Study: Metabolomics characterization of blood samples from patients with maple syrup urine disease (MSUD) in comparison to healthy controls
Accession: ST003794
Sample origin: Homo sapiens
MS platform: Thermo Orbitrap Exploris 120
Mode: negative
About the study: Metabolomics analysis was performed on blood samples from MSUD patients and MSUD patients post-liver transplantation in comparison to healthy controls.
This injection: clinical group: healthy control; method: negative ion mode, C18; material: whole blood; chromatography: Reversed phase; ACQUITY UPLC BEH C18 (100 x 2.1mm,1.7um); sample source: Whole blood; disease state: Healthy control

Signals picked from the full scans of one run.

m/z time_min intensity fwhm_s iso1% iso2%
439.3430 2.29 7.9e4 12 - -
267.2330 2.29 7.3e4 1 - -
856.5992 2.29 6.6e4 7 - -
676.3233 2.29 6.4e4 3 - -
608.3570 2.29 5.5e4 2 - -
435.2955 2.30 1.9e5 15 - -
465.3586 2.30 1.6e5 11 - -
673.2647 2.30 6.5e4 3 - -
572.4817 2.30 6.0e4 5 - -
388.2528 2.30 5.4e4 2 - -
79.0176 2.30 5.2e4 2 - -
437.3271 2.30 5.2e4 2 - -
710.6132 2.30 4.7e4 2 - -
146.9625 2.30 4.6e4 3 - -
496.2681 2.30 4.3e4 1 - -
375.2744 2.30 1.6e5 6 - -
269.2487 2.30 6.7e4 6 - -
701.2951 2.30 5.2e4 1 - -
176.9500 2.30 5.0e4 3 - -
622.5422 2.30 4.7e4 2 - -
604.3624 2.31 5.2e5 4 38 -
509.2886 2.31 1.4e5 3 - -
117.0207 2.31 5.3e4 1 - -
196.0251 2.31 5.2e4 11 - -
623.5074 2.31 5.1e4 3 - -
353.2156 2.31 3.0e5 4 - -
381.2318 2.31 1.9e5 3 - -
597.5295 2.31 1.2e5 10 - -
871.5818 2.31 1.1e5 8 - -
365.2681 2.31 5.5e4 3 - -
522.2839 2.32 1.6e5 4 34 -
265.2173 2.32 1.3e5 3 - -
421.2801 2.32 7.3e4 15 - -
419.3172 2.32 6.9e4 4 - -
807.5029 2.32 6.3e4 9 - -
509.3849 2.32 5.0e4 7 - -
239.2017 2.32 2.1e5 5 24 -
502.2941 2.32 1.5e5 4 30 -
590.3464 2.32 8.8e4 3 - -
507.3705 2.32 6.8e4 9 - -
96.5125 2.32 4.8e4 6 - -
429.2862 2.32 4.6e4 3 - -
489.2776 2.32 4.0e5 3 32 -
415.2636 2.32 2.6e5 3 28 -
478.2592 2.32 1.6e5 2 - -
376.1879 2.32 6.1e4 3 - -
277.2096 2.32 5.8e4 2 - -
707.6387 2.32 5.2e4 4 - -
377.2729 2.33 7.3e5 21 - -
599.5006 2.33 2.4e5 13 - -
75.8081 2.33 9.1e4 2 - -
434.2992 2.33 7.6e4 2 - -
489.3232 2.33 7.4e4 4 - -
439.2732 2.33 5.2e4 4 - -
854.5916 2.33 3.5e5 14 - -
423.2730 2.33 1.7e5 4 - -
309.2049 2.33 1.6e5 2 - -
479.1949 2.33 1.2e5 2 - -
425.2580 2.33 9.5e4 3 - -
289.2192 2.33 9.4e4 2 - -
480.1927 2.33 8.3e4 2 - -
950.6096 2.33 6.4e4 5 - -
863.4999 2.33 6.1e4 1 - -
311.9815 2.33 4.8e4 4 - -
589.4477 2.33 4.5e4 4 - -
80.9168 2.34 7.6e5 2 - -
788.5448 2.34 3.0e5 11 55 -
75.8085 2.34 1.9e5 2 - -
407.2648 2.34 1.7e5 3 - -
285.2436 2.34 1.5e5 5 - -
358.2421 2.34 1.5e5 3 - -
321.2107 2.34 1.4e5 3 - -
333.2265 2.34 1.3e5 3 - -
649.5232 2.34 1.2e5 3 - -
939.5311 2.34 1.1e5 2 62 -
351.2210 2.34 8.1e4 2 - -
824.5446 2.34 7.9e4 9 - -
354.2189 2.34 5.5e4 5 - -
529.3748 2.34 5.4e4 2 - -
204.0176 2.34 5.2e4 4 - -
778.5969 2.34 4.8e4 4 - -
385.2361 2.34 4.9e5 3 26 -
607.4735 2.34 4.6e5 2 47 -
388.2107 2.34 1.8e5 3 36 -
441.2793 2.34 1.4e5 4 - -
371.2204 2.34 1.2e5 3 - -
412.3433 2.34 8.4e4 4 - -
650.5270 2.34 8.1e4 2 - -
630.3782 2.34 8.0e4 2 - -
422.2767 2.34 7.8e4 2 - -
404.1613 2.34 6.8e4 2 - -
433.3324 2.34 6.4e4 3 - -
293.1758 2.34 5.8e4 3 - -
726.5444 2.34 5.5e4 4 - -
380.2571 2.35 3.3e5 6 25 -
635.5078 2.35 2.4e5 3 50 -
529.3129 2.35 1.8e5 5 - -
393.2852 2.35 1.1e5 14 - -
431.2264 2.35 1.1e5 5 - -
174.0020 2.35 9.6e4 8 - -
